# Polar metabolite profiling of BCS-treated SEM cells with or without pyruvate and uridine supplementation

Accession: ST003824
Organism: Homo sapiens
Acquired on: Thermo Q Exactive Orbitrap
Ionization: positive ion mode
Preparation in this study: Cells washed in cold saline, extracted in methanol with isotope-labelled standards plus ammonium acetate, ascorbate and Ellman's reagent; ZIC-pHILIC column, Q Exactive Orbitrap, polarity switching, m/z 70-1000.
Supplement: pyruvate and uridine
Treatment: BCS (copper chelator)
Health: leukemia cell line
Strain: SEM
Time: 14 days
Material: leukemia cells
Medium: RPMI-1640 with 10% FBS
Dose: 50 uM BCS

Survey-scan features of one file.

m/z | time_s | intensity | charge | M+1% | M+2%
340.880 | 1157 | 9.7e4 | - | - | -
180.964 | 1157 | 5.0e4 | - | - | -
318.898 | 1157 | 4.4e4 | - | - | -
446.844 | 1157 | 4.1e4 | - | - | -
202.921 | 1158 | 6.9e4 | - | - | -
164.067 | 1160 | 1.3e5 | - | - | -
380.872 | 1160 | 6.2e4 | - | - | -
155.070 | 1163 | 6.3e4 | - | - | -
293.174 | 1163 | 3.7e4 | - | - | -
139.018 | 1168 | 7.8e4 | - | - | -
144.065 | 1169 | 3.8e4 | - | - | -
130.086 | 1171 | 5.1e4 | - | - | -
199.169 | 1172 | 1.7e5 | - | - | -
226.180 | 1172 | 1.2e5 | - | - | -
97.991 | 1172 | 7.5e4 | - | - | -
107.070 | 1172 | 7.3e4 | - | - | -
241.154 | 1172 | 5.1e4 | - | - | -
142.086 | 1172 | 4.6e4 | - | - | -
138.055 | 1172 | 4.3e4 | - | - | -
127.075 | 1172 | 4.0e4 | - | - | -
250.999 | 1174 | 9.2e4 | - | - | -
140.971 | 1174 | 8.0e4 | - | - | -
186.944 | 1174 | 7.5e4 | - | - | -
218.948 | 1174 | 7.3e4 | - | - | -
169.085 | 1174 | 6.0e4 | - | - | -
226.936 | 1174 | 5.2e4 | - | - | -
183.101 | 1176 | 5.5e4 | - | - | -
123.040 | 1177 | 1.6e5 | 1 | 11 | 16
119.039 | 1179 | 7.5e4 | - | - | -
219.982 | 1180 | 4.4e4 | - | - | -
244.190 | 1183 | 8.9e4 | - | - | -
141.091 | 1183 | 6.7e4 | - | - | -
362.896 | 1183 | 5.6e4 | - | - | -
256.175 | 1185 | 4.1e4 | - | - | -
174.000 | 1186 | 4.2e4 | - | - | -
438.838 | 1188 | 5.0e4 | - | - | -
351.936 | 1190 | 8.8e4 | - | - | -
393.289 | 1190 | 7.2e4 | - | - | -
234.076 | 1190 | 7.1e4 | - | - | -
273.960 | 1190 | 6.7e4 | - | - | -
378.872 | 1190 | 4.6e4 | - | - | -
374.901 | 1191 | 1.6e5 | - | - | -
296.925 | 1191 | 1.5e5 | - | - | -
161.050 | 1193 | 1.2e5 | - | - | -
104.070 | 1194 | 1.0e5 | - | - | -
154.044 | 1194 | 9.6e4 | - | - | -
422.862 | 1194 | 3.9e4 | - | - | -
197.017 | 1196 | 1.2e5 | - | - | -
309.226 | 1196 | 9.2e4 | - | - | -
184.180 | 1196 | 8.9e4 | - | - | -
152.128 | 1196 | 7.1e4 | - | - | -
233.967 | 1196 | 7.0e4 | - | - | -
274.994 | 1196 | 5.7e4 | - | - | -
180.044 | 1196 | 4.7e4 | - | - | -
221.016 | 1196 | 4.1e4 | - | - | -
297.959 | 1197 | 7.9e4 | - | - | -
375.935 | 1197 | 6.2e4 | - | - | -
120.023 | 1197 | 5.8e4 | - | - | -
190.107 | 1197 | 5.1e4 | - | - | -
452.879 | 1197 | 4.2e4 | - | - | -
177.112 | 1197 | 4.1e4 | - | - | -
378.898 | 1197 | 4.0e4 | - | - | -
194.084 | 1197 | 4.0e4 | - | - | -
155.990 | 1197 | 4.0e4 | - | - | -
237.169 | 1199 | 8.1e4 | - | - | -
171.101 | 1199 | 5.9e4 | - | - | -
170.117 | 1199 | 4.2e4 | - | - | -
180.159 | 1199 | 3.9e4 | - | - | -
